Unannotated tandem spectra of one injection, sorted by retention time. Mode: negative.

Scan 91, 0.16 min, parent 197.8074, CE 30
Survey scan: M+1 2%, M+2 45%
197.8075 / 100
162.8383 / 87
160.8414 / 34
153.8992 / 9
141.9118 / 8
61.9871 / 8
123.9007 / 4
103.9189 / 4

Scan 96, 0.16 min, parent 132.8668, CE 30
132.8669 / 100
115.0026 / 2
99.9664 / 1

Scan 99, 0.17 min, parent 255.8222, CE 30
219.8452 / 100
255.8219 / 4

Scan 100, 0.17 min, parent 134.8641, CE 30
134.8643 / 100
134.8933 / 4

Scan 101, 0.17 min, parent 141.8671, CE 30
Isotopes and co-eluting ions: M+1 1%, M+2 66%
141.8671 / 100

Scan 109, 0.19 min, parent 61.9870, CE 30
61.9870 / 100

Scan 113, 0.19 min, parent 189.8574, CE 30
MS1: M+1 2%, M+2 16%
143.8642 / 100
161.8749 / 46
61.9870 / 15
189.8576 / 15
101.9506 / 3

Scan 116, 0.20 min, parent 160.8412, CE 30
160.8413 / 100
73.0281 / 1

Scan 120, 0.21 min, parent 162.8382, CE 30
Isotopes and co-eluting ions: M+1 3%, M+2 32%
162.8383 / 100
61.9870 / 9

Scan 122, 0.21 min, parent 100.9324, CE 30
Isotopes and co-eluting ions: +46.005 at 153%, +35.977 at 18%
100.9324 / 100
59.0127 / 4

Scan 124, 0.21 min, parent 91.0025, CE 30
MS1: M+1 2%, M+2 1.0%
50.4806 / 100

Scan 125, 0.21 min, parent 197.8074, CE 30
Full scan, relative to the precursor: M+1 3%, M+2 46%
197.8075 / 100
162.8383 / 89
160.8414 / 33
153.8990 / 7
61.9870 / 6
141.9115 / 5
123.9010 / 3

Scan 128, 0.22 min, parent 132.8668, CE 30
132.8668 / 100
115.0023 / 4
71.0125 / 2
59.0375 / 1
76.9008 / 1

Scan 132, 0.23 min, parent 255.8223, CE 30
219.8452 / 100
255.8228 / 5

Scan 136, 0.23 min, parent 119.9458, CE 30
61.9870 / 100
119.9461 / 4

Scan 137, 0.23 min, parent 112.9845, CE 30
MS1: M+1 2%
68.9944 / 100
102.7354 / 70

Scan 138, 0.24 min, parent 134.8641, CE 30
134.8643 / 100
122.0629 / 1
66.0522 / 1

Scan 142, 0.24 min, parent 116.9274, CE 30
116.9274 / 100
99.9245 / 14
74.2387 / 2
55.4193 / 2
102.7436 / 2

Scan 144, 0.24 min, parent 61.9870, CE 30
61.9870 / 100

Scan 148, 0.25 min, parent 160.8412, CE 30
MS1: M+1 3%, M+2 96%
160.8413 / 100
73.0283 / 1

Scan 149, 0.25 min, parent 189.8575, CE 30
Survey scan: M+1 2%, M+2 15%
143.8642 / 100
161.8749 / 48
61.9871 / 16
189.8575 / 15

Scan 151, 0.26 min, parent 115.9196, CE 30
115.9195 / 100
89.0135 / 59
63.8572 / 57
86.1828 / 47
52.6794 / 46

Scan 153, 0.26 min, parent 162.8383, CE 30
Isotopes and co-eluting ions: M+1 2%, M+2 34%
162.8383 / 100
61.9870 / 10

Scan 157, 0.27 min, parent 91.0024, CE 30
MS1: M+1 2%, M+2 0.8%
57.4968 / 100

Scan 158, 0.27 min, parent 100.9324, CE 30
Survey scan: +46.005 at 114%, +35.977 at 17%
100.9324 / 100
73.0279 / 4
64.9244 / 4
82.0619 / 3

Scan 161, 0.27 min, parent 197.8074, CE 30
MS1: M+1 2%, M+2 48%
197.8075 / 100
162.8383 / 89
160.8414 / 32
153.8992 / 5
61.9871 / 4
141.9122 / 3

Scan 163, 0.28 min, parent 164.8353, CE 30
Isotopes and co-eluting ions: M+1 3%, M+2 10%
164.8354 / 100
121.0284 / 3
61.9869 / 3
88.9543 / 1

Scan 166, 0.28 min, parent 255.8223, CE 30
219.8453 / 100
255.8232 / 5

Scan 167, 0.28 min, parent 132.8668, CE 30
132.8669 / 100
115.0026 / 5
71.0128 / 2
99.1046 / 1

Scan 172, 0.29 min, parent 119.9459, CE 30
61.9870 / 100

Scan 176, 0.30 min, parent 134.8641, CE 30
134.8644 / 100
89.9439 / 1
83.8784 / 1

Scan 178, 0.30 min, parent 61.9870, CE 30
61.9870 / 100

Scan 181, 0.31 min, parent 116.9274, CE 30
116.9274 / 100
99.9246 / 21
73.0284 / 3
57.0858 / 2
64.0965 / 2

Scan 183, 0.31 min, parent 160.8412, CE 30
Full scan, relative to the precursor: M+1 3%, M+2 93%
160.8413 / 100
73.0281 / 1

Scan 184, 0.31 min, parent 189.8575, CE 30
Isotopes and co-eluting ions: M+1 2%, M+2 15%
143.8642 / 100
161.8749 / 47
61.9870 / 18
189.8575 / 16

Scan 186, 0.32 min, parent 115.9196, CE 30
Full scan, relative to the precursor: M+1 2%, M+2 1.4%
67.8314 / 100
74.0458 / 92
69.2772 / 82
64.2849 / 79

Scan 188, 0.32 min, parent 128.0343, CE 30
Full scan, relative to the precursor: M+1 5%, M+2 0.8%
128.0343 / 100
88.8616 / 2

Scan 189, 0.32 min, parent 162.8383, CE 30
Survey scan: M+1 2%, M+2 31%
162.8383 / 100
61.9870 / 11

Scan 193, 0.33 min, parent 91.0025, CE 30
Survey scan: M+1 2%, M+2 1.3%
61.2854 / 100
56.4391 / 99
54.8161 / 95
82.7325 / 94

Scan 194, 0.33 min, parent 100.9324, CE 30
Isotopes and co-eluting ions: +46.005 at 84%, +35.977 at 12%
100.9324 / 100
70.0233 / 3

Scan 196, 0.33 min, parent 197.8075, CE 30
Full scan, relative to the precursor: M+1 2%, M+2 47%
197.8076 / 100
162.8383 / 96
160.8414 / 38
153.8993 / 7
61.9870 / 6
141.9117 / 4
123.9011 / 4

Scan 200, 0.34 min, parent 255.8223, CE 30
219.8452 / 100
255.8233 / 4

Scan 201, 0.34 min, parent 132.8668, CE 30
132.8669 / 100
115.0027 / 7
71.0125 / 2

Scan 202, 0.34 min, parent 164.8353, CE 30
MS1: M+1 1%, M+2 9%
164.8355 / 100
121.0285 / 5
61.9870 / 3
150.0307 / 1

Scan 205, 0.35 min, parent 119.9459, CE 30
61.9870 / 100

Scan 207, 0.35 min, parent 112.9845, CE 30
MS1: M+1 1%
73.6148 / 100

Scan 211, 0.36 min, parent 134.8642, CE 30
134.8644 / 100
107.7744 / 1

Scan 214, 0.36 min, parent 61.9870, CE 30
61.9870 / 100

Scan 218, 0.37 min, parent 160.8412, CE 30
160.8413 / 100
73.0281 / 1

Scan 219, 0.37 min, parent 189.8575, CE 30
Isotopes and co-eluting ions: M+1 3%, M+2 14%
143.8643 / 100
161.8749 / 49
61.9870 / 17
189.8577 / 14

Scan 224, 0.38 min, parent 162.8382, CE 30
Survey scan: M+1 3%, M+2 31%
162.8383 / 100
61.9871 / 11

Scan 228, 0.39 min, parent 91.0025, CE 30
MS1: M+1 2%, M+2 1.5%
61.5226 / 100
88.3678 / 87

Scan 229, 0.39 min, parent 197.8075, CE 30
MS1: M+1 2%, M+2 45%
197.8076 / 100
162.8383 / 85
160.8413 / 34
153.8992 / 6
61.9871 / 5
141.9118 / 4
123.9008 / 3

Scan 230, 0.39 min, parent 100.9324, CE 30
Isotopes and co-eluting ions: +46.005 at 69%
100.9325 / 100
60.9821 / 2

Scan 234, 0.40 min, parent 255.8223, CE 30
219.8453 / 100
255.8221 / 4

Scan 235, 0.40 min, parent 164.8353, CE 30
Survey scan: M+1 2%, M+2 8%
164.8355 / 100
121.0282 / 7
61.9870 / 4
149.0081 / 1

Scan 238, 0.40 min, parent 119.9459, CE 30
61.9871 / 100
109.7395 / 3

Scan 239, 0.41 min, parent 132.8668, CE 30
132.8669 / 100
115.0027 / 4
71.0126 / 3

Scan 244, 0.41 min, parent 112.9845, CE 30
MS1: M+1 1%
106.5947 / 100
54.0863 / 94
103.2950 / 90
55.2165 / 82

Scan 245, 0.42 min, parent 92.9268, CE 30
92.9272 / 100
64.1893 / 13
61.3170 / 13
76.5092 / 12
89.5762 / 12
59.0914 / 12

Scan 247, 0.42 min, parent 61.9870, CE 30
61.9870 / 100

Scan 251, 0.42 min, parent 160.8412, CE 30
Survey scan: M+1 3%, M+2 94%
160.8413 / 100
73.0283 / 1

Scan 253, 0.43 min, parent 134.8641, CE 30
134.8644 / 100
68.4685 / 1
63.0411 / 1
57.8750 / 1

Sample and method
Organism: Arabidopsis thaliana
MS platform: Thermo Q Exactive HF hybrid Orbitrap
Run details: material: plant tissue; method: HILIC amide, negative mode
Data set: Arabidopsis Nit1 knockout metabolomics
